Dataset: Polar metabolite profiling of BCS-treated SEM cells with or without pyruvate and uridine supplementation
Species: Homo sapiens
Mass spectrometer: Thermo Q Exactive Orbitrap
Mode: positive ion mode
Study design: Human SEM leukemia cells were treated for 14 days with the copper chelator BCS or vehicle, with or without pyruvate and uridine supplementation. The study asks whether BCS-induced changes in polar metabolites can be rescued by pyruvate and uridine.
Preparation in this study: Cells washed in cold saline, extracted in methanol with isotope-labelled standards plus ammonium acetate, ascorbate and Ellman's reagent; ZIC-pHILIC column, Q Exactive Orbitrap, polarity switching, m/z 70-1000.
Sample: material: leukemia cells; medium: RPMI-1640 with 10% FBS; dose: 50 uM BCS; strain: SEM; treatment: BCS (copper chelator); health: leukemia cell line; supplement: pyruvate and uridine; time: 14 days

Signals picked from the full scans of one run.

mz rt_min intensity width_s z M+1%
303.081 8.22 1.4e5 10 - -
89.071 8.22 8.2e4 51 - -
155.081 8.22 7.6e4 29 - -
313.174 8.22 5.4e4 59 - -
229.118 8.22 5.3e4 42 - -
366.113 8.24 4.4e5 9 - -
167.033 8.24 2.8e5 19 - -
195.061 8.24 2.5e5 19 - -
194.117 8.24 2.4e5 195 - -
413.060 8.24 1.8e5 15 - -
298.092 8.24 1.5e5 6 - -
305.109 8.24 1.5e5 6 - -
194.102 8.24 1.4e5 42 - -
478.130 8.24 1.2e5 7 - -
210.080 8.24 1.1e5 15 - -
186.076 8.24 1.0e5 15 - -
171.040 8.24 9.6e4 21 - -
276.118 8.24 9.5e4 21 - -
569.059 8.24 7.7e4 6 - -
760.575 8.24 6.8e4 71 1 77
722.504 8.24 6.4e4 20 - -
193.133 8.24 6.0e4 42 - -
179.081 8.24 5.4e4 39 - -
180.086 8.27 5.8e5 10 - -
204.086 8.27 5.6e5 10 - -
122.096 8.27 4.7e5 259 - -
205.068 8.27 4.4e5 15 - -
98.984 8.27 4.4e5 10 - -
285.012 8.27 4.3e5 9 - -
270.147 8.27 3.8e5 19 - -
253.103 8.27 3.1e5 38 - -
292.114 8.27 2.7e5 10 - -
227.102 8.27 2.2e5 15 - -
160.024 8.27 2.2e5 19 - -
245.112 8.27 1.7e5 13 - -
197.044 8.27 1.6e5 18 - -
185.044 8.27 1.6e5 19 - -
127.050 8.27 1.5e5 15 - -
129.066 8.27 1.3e5 16 - -
350.119 8.27 1.3e5 6 - -
336.071 8.27 1.1e5 7 - -
344.089 8.27 1.1e5 7 - -
332.059 8.27 1.1e5 13 - -
270.118 8.27 1.1e5 21 - -
514.053 8.27 1.0e5 9 - -
349.086 8.27 1.0e5 24 - -
112.039 8.27 1.0e5 21 - -
308.069 8.27 9.8e4 45 - -
206.102 8.27 9.3e4 12 - -
139.075 8.27 9.3e4 18 - -
358.053 8.27 9.2e4 7 - -
284.196 8.27 8.6e4 36 - -
300.993 8.27 8.2e4 7 - -
159.076 8.27 7.8e4 22 - -
139.039 8.27 7.5e4 13 - -
160.060 8.27 7.0e4 26 - -
237.107 8.29 3.2e5 22 - -
192.058 8.29 3.1e5 16 - -
291.020 8.29 2.4e5 9 - -
810.126 8.29 2.4e5 13 1 33
340.985 8.29 2.3e5 10 - -
305.000 8.29 1.7e5 12 - -
258.044 8.29 1.3e5 6 - -
150.076 8.29 9.6e4 9 - -
297.068 8.29 8.5e4 9 - -
432.100 8.29 8.1e4 12 - -
328.010 8.29 7.5e4 136 - -
356.959 8.29 6.9e4 6 - -
208.169 8.29 6.2e4 59 - -
344.992 8.32 4.7e5 10 - -
186.039 8.32 2.8e5 16 - -
360.966 8.32 1.8e5 10 - -
192.063 8.32 1.3e5 6 - -
660.058 8.32 1.2e5 12 - -
289.031 8.32 8.7e4 6 - -
656.065 8.32 8.6e4 6 - -
403.135 8.32 8.4e4 15 - -
141.091 8.32 7.2e4 66 - -
213.148 8.32 5.3e4 9 - -
497.058 8.34 5.6e5 9 - -
501.052 8.34 5.2e5 12 - -
287.043 8.34 4.9e5 13 - -
283.049 8.34 4.0e5 13 - -
442.057 8.34 4.0e5 13 - -
450.045 8.34 3.5e5 12 - -
503.049 8.34 2.6e5 10 - -
168.076 8.34 2.1e5 10 - -
383.091 8.34 1.7e5 15 - -
605.060 8.34 1.2e5 7 - -
238.082 8.34 1.2e5 13 - -
658.062 8.34 1.2e5 12 - -
607.057 8.34 1.1e5 10 - -
370.068 8.34 1.0e5 12 - -
554.052 8.34 9.7e4 7 - -
213.094 8.34 9.0e4 18 - -
201.087 8.34 7.6e4 26 - -
505.047 8.34 7.2e4 7 - -
383.215 8.34 6.9e4 25 - -
196.060 8.34 6.4e4 18 - -
152.070 8.34 5.5e4 35 - -
